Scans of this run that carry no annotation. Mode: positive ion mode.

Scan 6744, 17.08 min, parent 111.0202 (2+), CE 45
196.028:7 | 116.972:11 | 116.962:44 | 115.964:26 | 113.963:12 | 95.049:22 | 93.070:10 | 91.054:11 | 88.503:16 | 77.038:12 |
70.065:17 | 55.054:47 | 43.018:100 | 42.034:20

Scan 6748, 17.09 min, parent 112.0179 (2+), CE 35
178.289:9 | 159.461:7 | 153.932:7 | 149.624:7 | 134.972:14 | 117.959:9 | 116.962:82 | 100.011:18 | 98.007:10 | 97.508:13 |
89.002:11 | 88.503:100 | 57.110:7 | 42.034:29

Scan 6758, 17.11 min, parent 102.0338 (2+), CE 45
74.096:59 | 72.081:19 | 61.048:18 | 61.039:39 | 61.028:48 | 60.044:21 | 58.065:95 | 56.965:15 | 46.065:16 | 44.021:21 |
44.013:32 | 43.018:100 | 42.034:41 | 41.038:15

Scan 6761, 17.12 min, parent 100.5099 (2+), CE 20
60.044:100 | 59.060:3 | 59.049:1 | 43.018:11

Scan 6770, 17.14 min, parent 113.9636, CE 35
100.024:5 | 91.057:2 | 91.001:6 | 82.014:10 | 80.931:1 | 80.034:15 | 73.047:3 | 71.029:100 | 62.024:11 | 58.998:5 |
42.034:12 | 40.987:3

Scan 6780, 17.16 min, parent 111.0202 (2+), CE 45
133.974:7 | 116.972:6 | 116.962:32 | 115.964:17 | 113.963:14 | 95.049:19 | 93.070:13 | 91.054:13 | 88.503:11 | 77.038:9 |
72.937:8 | 55.054:40 | 43.018:100 | 42.034:15

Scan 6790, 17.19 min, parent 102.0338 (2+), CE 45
149.613:10 | 74.096:34 | 61.048:19 | 61.039:36 | 61.028:46 | 60.044:24 | 58.065:53 | 46.065:12 | 46.029:10 | 44.021:18 |
44.013:23 | 43.018:100 | 42.034:32 | 41.038:12

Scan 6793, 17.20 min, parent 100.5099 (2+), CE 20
60.044:100 | 59.060:3 | 59.049:1 | 43.018:10 | 42.034:1

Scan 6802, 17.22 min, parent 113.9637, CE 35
100.024:5 | 91.057:3 | 91.001:4 | 82.014:9 | 81.996:2 | 80.034:16 | 77.008:1 | 73.047:3 | 71.029:100 | 62.024:13 |
58.998:5 | 43.018:2 | 42.034:12 | 40.987:3

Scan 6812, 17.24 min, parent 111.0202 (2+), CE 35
116.962:25 | 115.964:11 | 113.963:22 | 97.010:9 | 95.049:11 | 93.070:24 | 91.054:12 | 88.503:47 | 88.004:17 | 83.085:10 |
55.054:54 | 55.018:9 | 43.018:100 | 42.034:22

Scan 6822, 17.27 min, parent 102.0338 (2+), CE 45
149.611:10 | 74.096:25 | 61.048:16 | 61.039:36 | 61.028:42 | 60.044:22 | 58.065:49 | 56.965:9 | 46.029:10 | 44.021:20 |
44.013:21 | 43.018:100 | 42.034:29 | 41.038:10

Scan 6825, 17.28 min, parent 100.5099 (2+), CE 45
69.033:2 | 60.044:89 | 59.060:2 | 59.049:1 | 58.029:5 | 55.054:2 | 43.018:100 | 42.034:8

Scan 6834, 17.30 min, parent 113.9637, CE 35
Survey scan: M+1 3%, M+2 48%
100.024:5 | 91.057:3 | 91.001:5 | 82.014:8 | 80.034:15 | 79.054:1 | 77.008:1 | 73.047:4 | 71.029:100 | 62.024:12 |
58.998:5 | 55.054:1 | 42.034:11 | 40.987:3

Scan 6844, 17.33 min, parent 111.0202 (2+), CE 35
116.962:25 | 115.964:23 | 113.963:30 | 97.009:11 | 95.049:14 | 93.070:29 | 91.054:17 | 88.503:48 | 88.004:28 | 87.004:13 |
83.085:9 | 55.054:46 | 43.018:100 | 42.034:29

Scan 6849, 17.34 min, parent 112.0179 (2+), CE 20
215.498:3 | 149.611:3 | 117.959:4 | 116.962:22 | 107.707:3 | 100.011:18 | 98.007:6 | 97.508:4 | 89.005:5 | 89.002:10 |
88.503:100 | 79.498:14 | 42.296:3 | 42.034:18

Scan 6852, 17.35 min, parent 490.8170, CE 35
372.174:54 | 329.398:44 | 303.126:54 | 197.078:45 | 123.080:68 | 123.041:47 | 113.059:41 | 97.065:100 | 78.987:40 | 74.952:36 |
68.949:54 | 64.946:38 | 59.049:45

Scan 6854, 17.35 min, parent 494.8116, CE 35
428.709:48 | 271.143:52 | 139.075:47 | 123.080:93 | 97.065:100 | 96.984:48

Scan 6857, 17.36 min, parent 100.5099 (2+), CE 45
69.033:1 | 60.044:93 | 59.060:2 | 58.029:4 | 55.054:2 | 43.018:100 | 42.034:10

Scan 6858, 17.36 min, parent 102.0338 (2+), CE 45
149.618:9 | 149.609:10 | 74.096:24 | 72.081:10 | 61.048:17 | 61.039:40 | 61.028:50 | 60.044:24 | 58.065:34 | 46.065:11 |
44.021:18 | 44.013:24 | 43.018:100 | 42.034:30

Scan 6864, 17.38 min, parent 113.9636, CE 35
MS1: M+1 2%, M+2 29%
100.024:5 | 91.057:2 | 91.001:5 | 82.014:9 | 81.996:2 | 80.034:18 | 73.047:3 | 71.029:100 | 62.024:11 | 58.998:4 |
42.034:11 | 40.987:3

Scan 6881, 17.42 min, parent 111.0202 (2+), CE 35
116.962:22 | 115.964:25 | 113.963:54 | 97.009:15 | 93.070:24 | 91.054:16 | 88.503:50 | 88.004:19 | 87.505:12 | 87.004:17 |
69.070:11 | 55.054:44 | 43.018:100 | 42.034:34

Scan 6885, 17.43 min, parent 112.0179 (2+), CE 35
178.288:6 | 149.618:8 | 149.606:9 | 117.959:7 | 116.962:55 | 100.011:5 | 89.002:12 | 88.503:100 | 79.498:5 | 78.419:6 |
78.042:5 | 45.397:5 | 45.103:5 | 42.034:19

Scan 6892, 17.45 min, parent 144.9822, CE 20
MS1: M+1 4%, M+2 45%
144.982:7 | 131.961:7 | 122.019:21 | 121.966:100 | 104.008:4 | 103.955:57 | 90.019:2 | 81.014:7 | 80.939:1 | 72.009:4 |
62.929:20

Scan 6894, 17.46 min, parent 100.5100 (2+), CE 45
149.621:2 | 149.611:2 | 149.601:1 | 69.033:2 | 60.044:90 | 59.060:2 | 58.029:5 | 55.054:2 | 43.018:100 | 42.034:9

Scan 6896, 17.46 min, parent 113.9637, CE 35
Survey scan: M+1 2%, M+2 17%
100.024:5 | 91.057:3 | 91.001:4 | 82.014:7 | 81.996:2 | 80.034:18 | 77.008:1 | 73.047:4 | 71.029:100 | 62.024:11 |
58.998:5 | 43.018:1 | 42.034:11 | 40.987:3

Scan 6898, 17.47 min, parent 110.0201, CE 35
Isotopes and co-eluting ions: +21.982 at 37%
99.948:6 | 96.009:8 | 90.947:53 | 87.004:100 | 84.003:7 | 77.999:24 | 74.997:35 | 72.937:51 | 71.940:8 | 68.994:6 |
67.054:2 | 65.992:6 | 55.934:7 | 42.034:99

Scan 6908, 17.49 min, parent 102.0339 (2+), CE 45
74.096:21 | 61.048:19 | 61.039:33 | 61.028:45 | 60.044:21 | 58.065:27 | 56.965:9 | 46.029:7 | 44.021:14 | 44.013:26 |
43.054:8 | 43.018:100 | 42.034:28 | 41.038:10

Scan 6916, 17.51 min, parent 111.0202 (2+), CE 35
116.962:24 | 115.964:27 | 113.963:54 | 97.009:10 | 93.070:20 | 91.054:15 | 88.503:40 | 88.004:27 | 87.505:24 | 87.004:32 |
69.070:9 | 55.054:47 | 43.018:100 | 42.034:47

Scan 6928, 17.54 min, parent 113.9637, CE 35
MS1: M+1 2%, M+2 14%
100.024:6 | 91.057:3 | 91.001:3 | 82.014:8 | 80.034:16 | 73.047:4 | 72.937:1 | 71.029:100 | 69.070:1 | 62.024:11 |
58.998:4 | 43.018:1 | 42.034:11 | 40.987:3

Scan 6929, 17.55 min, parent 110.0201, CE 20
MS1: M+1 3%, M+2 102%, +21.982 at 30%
96.009:7 | 87.004:100 | 77.999:24 | 72.937:1 | 42.034:47

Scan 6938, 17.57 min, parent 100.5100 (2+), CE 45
149.625:1 | 149.615:2 | 149.605:1 | 69.033:1 | 60.044:92 | 59.060:2 | 59.049:1 | 58.029:4 | 55.054:1 | 43.018:100 |
42.034:10

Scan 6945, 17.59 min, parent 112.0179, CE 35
89.002:46 | 76.995:27 | 43.018:53 | 42.034:100

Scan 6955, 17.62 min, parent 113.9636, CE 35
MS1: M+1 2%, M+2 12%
100.024:5 | 91.057:3 | 91.001:3 | 82.014:7 | 81.996:1 | 80.034:15 | 73.047:4 | 72.937:1 | 71.029:100 | 62.024:10 |
58.998:5 | 43.018:1 | 42.034:11 | 40.987:3

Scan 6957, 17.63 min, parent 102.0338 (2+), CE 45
149.612:9 | 74.096:16 | 61.048:17 | 61.039:39 | 61.028:53 | 60.044:20 | 58.065:23 | 56.965:9 | 46.029:8 | 44.021:21 |
44.013:28 | 43.018:100 | 42.034:32 | 41.038:10

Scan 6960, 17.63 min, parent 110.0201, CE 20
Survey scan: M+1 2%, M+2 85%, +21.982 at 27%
96.009:7 | 87.004:100 | 77.999:22 | 72.937:1 | 42.034:46

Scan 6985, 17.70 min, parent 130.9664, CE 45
116.972:5 | 115.964:15 | 113.963:100 | 108.958:12 | 99.948:6 | 90.947:48 | 88.004:10 | 87.004:31 | 77.999:8 | 72.937:48 |
67.935:4 | 57.935:4 | 55.934:6 | 42.034:59

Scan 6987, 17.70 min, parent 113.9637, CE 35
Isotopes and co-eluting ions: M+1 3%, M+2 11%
100.024:5 | 91.057:3 | 91.001:2 | 90.948:1 | 82.014:8 | 80.034:20 | 77.008:2 | 73.047:3 | 72.937:2 | 71.029:100 |
62.024:12 | 58.998:4 | 42.034:10 | 40.987:4

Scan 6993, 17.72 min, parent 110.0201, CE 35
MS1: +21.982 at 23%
99.948:5 | 96.009:10 | 90.947:55 | 87.004:100 | 84.003:4 | 77.998:23 | 74.997:19 | 72.937:46 | 71.940:3 | 68.995:2 |
65.992:4 | 55.934:4 | 43.037:1 | 42.034:91

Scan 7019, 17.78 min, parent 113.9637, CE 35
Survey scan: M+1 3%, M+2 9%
100.024:4 | 91.057:3 | 91.001:2 | 90.947:1 | 82.014:7 | 80.034:17 | 73.047:4 | 72.937:2 | 71.029:100 | 62.024:9 |
58.998:5 | 58.065:1 | 42.034:11 | 40.987:3

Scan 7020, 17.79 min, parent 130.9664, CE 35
115.964:10 | 114.964:1 | 113.963:100 | 108.958:3 | 97.009:5 | 96.009:3 | 90.947:11 | 88.004:20 | 87.004:80 | 85.007:4 |
78.999:2 | 77.999:22 | 72.937:8 | 42.034:59

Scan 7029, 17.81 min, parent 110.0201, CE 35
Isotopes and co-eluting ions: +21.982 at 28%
99.948:4 | 96.009:6 | 90.947:47 | 87.004:100 | 84.003:3 | 77.999:23 | 74.997:13 | 72.937:45 | 71.940:3 | 68.995:2 |
65.992:3 | 55.934:5 | 43.037:1 | 42.034:88

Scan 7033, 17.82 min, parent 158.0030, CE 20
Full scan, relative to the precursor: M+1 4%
125.002:31 | 114.971:13 | 106.992:100 | 97.007:16 | 96.960:5 | 92.042:5 | 79.102:6 | 78.997:38 | 60.079:6 | 60.009:5 |
55.934:6 | 40.976:4 | 40.041:5

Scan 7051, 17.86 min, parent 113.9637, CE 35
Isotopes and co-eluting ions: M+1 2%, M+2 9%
100.024:4 | 91.057:3 | 91.001:2 | 90.947:1 | 82.014:6 | 80.034:17 | 77.008:1 | 73.047:4 | 72.937:2 | 71.029:100 |
62.024:8 | 58.998:4 | 42.034:10 | 40.987:3

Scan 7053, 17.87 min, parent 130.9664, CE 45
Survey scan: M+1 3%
116.972:4 | 115.964:13 | 113.963:100 | 108.958:11 | 99.948:5 | 90.947:45 | 88.004:8 | 87.004:30 | 77.999:7 | 72.937:46 |
67.935:4 | 57.935:3 | 55.934:6 | 42.034:55

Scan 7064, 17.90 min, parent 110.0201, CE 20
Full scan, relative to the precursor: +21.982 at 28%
96.009:8 | 87.004:100 | 77.998:21 | 72.937:1 | 42.034:44

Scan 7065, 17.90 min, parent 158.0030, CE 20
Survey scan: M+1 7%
137.819:6 | 135.946:5 | 125.002:34 | 114.971:12 | 109.075:5 | 106.992:100 | 97.007:16 | 96.961:12 | 78.997:34 | 70.008:5 |
55.934:8

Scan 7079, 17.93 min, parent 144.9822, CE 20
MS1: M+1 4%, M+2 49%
144.982:6 | 131.961:6 | 122.019:38 | 121.966:100 | 104.008:7 | 103.955:51 | 90.019:2 | 81.014:6 | 72.009:3 | 62.929:17

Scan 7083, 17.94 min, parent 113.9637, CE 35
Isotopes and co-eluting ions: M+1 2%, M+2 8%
100.024:5 | 91.057:4 | 91.001:3 | 90.947:2 | 82.014:8 | 80.034:19 | 79.054:2 | 73.047:5 | 72.937:3 | 71.029:100 |
62.024:10 | 58.998:5 | 42.034:11 | 40.987:4

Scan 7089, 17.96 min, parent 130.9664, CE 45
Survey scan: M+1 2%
116.972:5 | 115.964:14 | 113.963:100 | 108.958:12 | 99.948:6 | 90.947:47 | 88.004:8 | 87.004:34 | 77.999:8 | 72.937:47 |
67.935:4 | 57.935:3 | 55.934:6 | 42.034:55

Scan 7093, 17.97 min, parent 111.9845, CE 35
95.012:31 | 89.002:83 | 88.968:39 | 76.995:45 | 70.958:72 | 55.934:38 | 55.054:36 | 43.018:60 | 42.034:100 | 41.038:45

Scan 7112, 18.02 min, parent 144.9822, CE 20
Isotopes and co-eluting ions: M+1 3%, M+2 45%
144.982:6 | 131.961:7 | 122.019:40 | 121.966:100 | 104.008:7 | 103.955:53 | 90.019:2 | 81.014:7 | 72.009:3 | 62.929:19

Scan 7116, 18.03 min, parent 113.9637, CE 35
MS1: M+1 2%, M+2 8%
100.024:5 | 91.057:5 | 91.001:2 | 90.947:2 | 82.014:8 | 80.034:15 | 73.047:5 | 72.937:3 | 71.029:100 | 62.024:10 |
58.998:4 | 58.065:2 | 42.034:11 | 40.987:3

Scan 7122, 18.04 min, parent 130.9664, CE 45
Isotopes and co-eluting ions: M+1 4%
116.972:5 | 115.964:13 | 113.963:100 | 108.958:12 | 99.948:6 | 90.947:46 | 88.004:8 | 87.004:34 | 77.999:7 | 72.937:47 |
67.935:4 | 57.935:3 | 55.934:6 | 42.034:56

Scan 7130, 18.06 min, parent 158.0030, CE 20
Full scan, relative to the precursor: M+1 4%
155.945:5 | 125.002:30 | 114.971:13 | 112.897:5 | 106.992:100 | 106.070:5 | 102.091:6 | 97.007:12 | 96.961:11 | 89.127:5 |
78.997:32 | 55.934:13 | 43.905:4 | 43.018:4

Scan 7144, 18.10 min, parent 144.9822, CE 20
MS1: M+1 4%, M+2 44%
144.982:5 | 131.961:6 | 122.019:35 | 121.966:100 | 104.008:7 | 103.955:54 | 90.019:2 | 81.014:5 | 72.009:3 | 62.929:20

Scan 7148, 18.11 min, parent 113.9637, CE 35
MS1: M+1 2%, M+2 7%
100.024:5 | 91.057:4 | 90.947:1 | 82.014:7 | 80.034:18 | 77.008:1 | 73.047:4 | 72.937:4 | 71.029:100 | 62.024:10 |
58.998:4 | 58.065:1 | 42.034:10 | 40.987:3

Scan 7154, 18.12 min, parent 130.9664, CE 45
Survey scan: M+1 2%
116.972:5 | 115.964:13 | 113.963:100 | 108.958:12 | 99.948:6 | 90.947:46 | 88.004:7 | 87.004:32 | 77.999:8 | 72.937:49 |
67.935:4 | 57.935:3 | 55.934:6 | 42.034:56

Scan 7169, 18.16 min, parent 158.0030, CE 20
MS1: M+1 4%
135.944:6 | 132.969:6 | 125.002:34 | 114.971:15 | 106.992:100 | 97.007:12 | 78.997:39 | 75.984:5 | 55.934:12

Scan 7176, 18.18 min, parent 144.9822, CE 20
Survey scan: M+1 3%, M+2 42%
144.982:6 | 131.961:6 | 122.019:32 | 121.966:100 | 104.008:6 | 103.955:55 | 90.019:2 | 81.014:5 | 72.009:2 | 62.929:19

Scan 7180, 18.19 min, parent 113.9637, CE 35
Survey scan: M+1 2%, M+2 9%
100.024:5 | 91.057:5 | 91.001:2 | 90.947:3 | 82.014:7 | 80.034:16 | 79.054:2 | 73.047:5 | 72.937:5 | 71.029:100 |
62.024:10 | 58.998:4 | 42.034:9 | 40.987:3

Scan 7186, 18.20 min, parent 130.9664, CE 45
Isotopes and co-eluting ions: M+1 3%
116.972:4 | 115.964:14 | 113.963:100 | 108.958:12 | 99.948:6 | 90.947:46 | 88.004:8 | 87.004:31 | 77.999:7 | 72.937:48 |
67.935:4 | 57.935:3 | 55.934:6 | 42.034:57

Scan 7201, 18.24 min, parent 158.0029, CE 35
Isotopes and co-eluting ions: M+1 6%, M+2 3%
147.115:6 | 134.901:5 | 125.003:8 | 106.992:36 | 97.007:79 | 78.997:100 | 72.937:16 | 69.909:6 | 63.002:12 | 60.986:16 |
55.934:36 | 46.029:11

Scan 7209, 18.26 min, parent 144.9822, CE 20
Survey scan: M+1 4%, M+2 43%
144.982:5 | 131.961:6 | 122.019:38 | 121.966:100 | 104.008:7 | 103.955:53 | 99.044:1 | 90.019:2 | 81.014:4 | 75.026:1 |
72.009:2 | 62.929:18

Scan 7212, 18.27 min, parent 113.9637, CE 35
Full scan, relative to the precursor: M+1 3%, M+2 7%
100.024:4 | 91.057:4 | 91.001:2 | 90.947:3 | 82.014:8 | 80.034:17 | 79.054:1 | 73.047:4 | 72.937:5 | 71.029:100 |
62.024:10 | 58.998:4 | 42.034:10 | 40.987:3

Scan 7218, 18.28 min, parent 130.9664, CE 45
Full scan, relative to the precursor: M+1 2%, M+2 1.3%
116.972:4 | 115.964:13 | 113.963:100 | 108.958:12 | 99.948:6 | 90.947:47 | 88.004:8 | 87.004:33 | 77.999:7 | 72.937:49 |
67.935:3 | 57.935:4 | 55.934:7 | 42.034:55

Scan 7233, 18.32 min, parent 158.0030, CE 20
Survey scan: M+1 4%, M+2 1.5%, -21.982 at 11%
130.008:5 | 125.002:31 | 124.952:5 | 114.971:13 | 106.992:100 | 97.007:15 | 96.961:10 | 78.997:33 | 74.060:4 | 55.934:12 |
47.917:3

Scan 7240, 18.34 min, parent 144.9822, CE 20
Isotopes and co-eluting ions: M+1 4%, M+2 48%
144.982:6 | 131.961:6 | 122.019:32 | 121.966:100 | 104.008:7 | 103.955:53 | 90.019:1 | 81.014:4 | 75.026:1 | 72.009:2 |
62.929:19

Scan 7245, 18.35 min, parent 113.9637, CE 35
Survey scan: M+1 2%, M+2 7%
100.024:4 | 91.057:6 | 90.947:3 | 82.014:7 | 80.034:17 | 79.054:2 | 73.047:6 | 72.937:8 | 71.029:100 | 69.070:2 |
62.024:9 | 58.998:4 | 42.034:11 | 40.987:3

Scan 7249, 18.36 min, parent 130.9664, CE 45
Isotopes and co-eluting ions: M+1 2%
116.972:5 | 115.964:13 | 113.963:100 | 108.958:12 | 99.948:6 | 90.947:47 | 88.004:8 | 87.004:31 | 77.999:7 | 72.937:50 |
67.935:3 | 57.935:3 | 55.934:7 | 42.034:60

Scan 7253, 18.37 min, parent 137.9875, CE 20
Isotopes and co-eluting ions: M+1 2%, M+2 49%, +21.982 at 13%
137.987:8 | 128.951:2 | 124.967:5 | 121.088:10 | 114.971:100 | 97.065:2 | 96.961:55 | 96.089:4 | 95.085:5 | 94.012:2 |
82.073:3 | 81.070:8 | 55.934:60 | 42.034:3

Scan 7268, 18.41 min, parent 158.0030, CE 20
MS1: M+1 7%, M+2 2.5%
141.864:6 | 141.852:6 | 125.002:65 | 114.971:24 | 106.992:100 | 99.096:6 | 97.007:29 | 96.961:12 | 86.066:6 | 83.909:7 |
78.997:27 | 55.934:15 | 52.967:5

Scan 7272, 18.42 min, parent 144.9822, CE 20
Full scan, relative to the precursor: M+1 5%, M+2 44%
144.982:5 | 131.961:7 | 122.019:40 | 121.966:100 | 104.008:8 | 103.955:56 | 99.044:1 | 90.019:2 | 81.014:4 | 72.009:2 |
62.929:19

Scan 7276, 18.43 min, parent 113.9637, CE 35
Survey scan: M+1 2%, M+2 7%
100.024:5 | 91.057:7 | 90.947:5 | 82.014:8 | 80.034:18 | 79.054:2 | 73.047:8 | 72.937:9 | 71.029:100 | 62.024:12 |
58.998:4 | 44.013:2 | 42.034:11 | 40.987:3

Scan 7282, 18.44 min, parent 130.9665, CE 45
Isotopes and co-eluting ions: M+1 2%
116.972:5 | 115.964:14 | 113.963:100 | 108.958:13 | 99.948:6 | 90.947:47 | 88.004:8 | 87.004:34 | 77.999:9 | 72.937:50 |
67.935:3 | 57.935:4 | 55.934:6 | 42.034:56

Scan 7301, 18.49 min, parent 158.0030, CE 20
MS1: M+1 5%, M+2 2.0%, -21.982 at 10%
158.003:4 | 151.141:4 | 125.002:32 | 119.055:4 | 114.971:18 | 106.992:100 | 97.007:18 | 96.961:12 | 90.947:4 | 78.997:30 |
77.085:4 | 72.937:4 | 55.934:16

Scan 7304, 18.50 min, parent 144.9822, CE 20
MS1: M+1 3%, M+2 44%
144.982:5 | 131.961:6 | 122.019:38 | 121.966:100 | 104.008:7 | 103.955:54 | 99.044:1 | 90.019:1 | 81.014:4 | 75.026:1 |
72.009:1 | 62.929:19

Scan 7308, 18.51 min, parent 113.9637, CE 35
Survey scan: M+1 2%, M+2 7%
100.024:6 | 91.057:6 | 90.947:4 | 82.014:7 | 80.034:18 | 73.047:6 | 72.937:8 | 71.029:100 | 62.024:10 | 58.998:4 |
58.065:2 | 44.013:2 | 42.034:11 | 40.987:3

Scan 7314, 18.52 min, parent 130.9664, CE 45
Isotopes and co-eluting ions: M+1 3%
116.972:5 | 115.964:15 | 113.963:100 | 108.958:12 | 99.948:5 | 90.947:47 | 88.004:10 | 87.004:34 | 77.999:7 | 72.937:48 |
67.935:3 | 57.935:3 | 55.934:6 | 42.034:55

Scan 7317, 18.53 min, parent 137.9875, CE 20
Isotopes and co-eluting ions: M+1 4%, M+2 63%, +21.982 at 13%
137.987:12 | 128.951:3 | 124.967:6 | 121.088:8 | 114.971:100 | 96.961:51 | 96.089:4 | 95.085:5 | 94.012:2 | 82.073:4 |
81.070:9 | 78.949:3 | 55.934:52 | 42.034:3

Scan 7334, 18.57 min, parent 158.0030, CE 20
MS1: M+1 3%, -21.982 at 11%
149.845:5 | 141.997:5 | 139.126:5 | 135.945:6 | 131.893:6 | 125.002:30 | 114.971:16 | 106.992:100 | 97.008:11 | 96.961:9 |
82.956:5 | 78.997:34 | 56.909:6 | 55.934:15

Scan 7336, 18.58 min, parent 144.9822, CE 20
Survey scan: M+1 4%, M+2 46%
144.982:5 | 131.961:7 | 122.019:36 | 121.966:100 | 104.008:8 | 103.955:56 | 99.044:2 | 90.019:1 | 81.014:4 | 80.939:1 |
72.009:1 | 62.929:19

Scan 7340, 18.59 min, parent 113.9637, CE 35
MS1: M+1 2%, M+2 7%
100.024:5 | 91.057:6 | 90.947:5 | 82.014:7 | 80.034:18 | 73.047:6 | 72.937:10 | 71.029:100 | 69.070:2 | 62.024:10 |
58.998:4 | 58.065:2 | 42.034:9 | 40.987:3

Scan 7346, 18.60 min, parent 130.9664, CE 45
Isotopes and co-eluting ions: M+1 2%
116.972:4 | 115.964:15 | 113.963:100 | 108.958:12 | 99.948:6 | 90.947:50 | 88.004:9 | 87.004:34 | 77.999:8 | 72.937:49 |
67.935:3 | 57.935:4 | 55.934:6 | 42.034:57

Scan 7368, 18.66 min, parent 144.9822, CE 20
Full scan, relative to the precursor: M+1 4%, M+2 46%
144.982:5 | 131.961:7 | 122.019:36 | 121.966:100 | 104.008:6 | 103.955:55 | 99.044:1 | 93.036:1 | 90.019:1 | 81.014:4 |
75.026:1 | 72.009:2 | 62.929:20 | 43.018:1

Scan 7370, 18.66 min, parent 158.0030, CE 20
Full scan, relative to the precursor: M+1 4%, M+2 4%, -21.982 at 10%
135.945:9 | 125.002:31 | 115.964:5 | 114.971:17 | 106.992:100 | 97.007:19 | 96.961:13 | 87.011:4 | 78.997:30 | 78.994:4 |
55.934:18

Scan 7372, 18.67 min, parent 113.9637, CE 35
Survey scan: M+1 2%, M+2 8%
100.024:5 | 91.057:5 | 90.947:5 | 82.014:7 | 80.034:19 | 73.047:9 | 72.937:11 | 71.029:100 | 62.024:11 | 58.998:4 |
58.065:2 | 42.034:10 | 41.038:2 | 40.987:3

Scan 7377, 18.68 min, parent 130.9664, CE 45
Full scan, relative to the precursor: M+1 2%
116.972:6 | 115.964:15 | 113.963:100 | 108.958:13 | 99.948:6 | 97.009:3 | 90.947:48 | 88.004:9 | 87.004:36 | 77.999:7 |
72.937:49 | 57.935:4 | 55.934:6 | 42.034:59

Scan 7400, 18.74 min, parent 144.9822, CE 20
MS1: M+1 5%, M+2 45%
144.982:4 | 131.961:6 | 122.019:38 | 121.966:100 | 104.008:7 | 103.955:54 | 99.044:1 | 81.014:3 | 80.939:1 | 75.026:1 |
72.009:1 | 62.929:19

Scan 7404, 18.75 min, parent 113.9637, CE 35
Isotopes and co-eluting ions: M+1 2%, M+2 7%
100.024:5 | 91.057:6 | 90.947:6 | 82.014:7 | 80.034:16 | 73.047:10 | 72.937:12 | 71.029:100 | 62.024:10 | 58.998:6 |
58.065:2 | 55.054:2 | 42.034:11 | 40.987:4

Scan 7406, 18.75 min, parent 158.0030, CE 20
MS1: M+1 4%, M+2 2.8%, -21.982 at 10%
135.945:8 | 125.002:36 | 124.002:5 | 114.971:16 | 106.992:100 | 102.091:7 | 97.007:19 | 96.961:14 | 93.900:4 | 78.997:39 |
55.934:13

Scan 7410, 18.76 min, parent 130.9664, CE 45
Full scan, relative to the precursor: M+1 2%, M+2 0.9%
116.972:6 | 115.964:16 | 113.963:100 | 108.958:13 | 99.948:6 | 97.009:4 | 90.947:49 | 88.004:10 | 87.004:35 | 77.999:7 |
72.937:52 | 57.935:4 | 55.934:6 | 42.034:58

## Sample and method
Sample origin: Homo sapiens
Instrument: Thermo Orbitrap Fusion Lumos Tribrid
Study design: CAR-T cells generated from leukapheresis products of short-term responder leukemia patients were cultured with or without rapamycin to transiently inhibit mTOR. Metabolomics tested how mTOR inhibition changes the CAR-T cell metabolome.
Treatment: untreated control
Health: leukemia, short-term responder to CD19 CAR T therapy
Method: reversed-phase positive mode
Material: CAR-T cells
Sample: outcome: Short term responders
Study: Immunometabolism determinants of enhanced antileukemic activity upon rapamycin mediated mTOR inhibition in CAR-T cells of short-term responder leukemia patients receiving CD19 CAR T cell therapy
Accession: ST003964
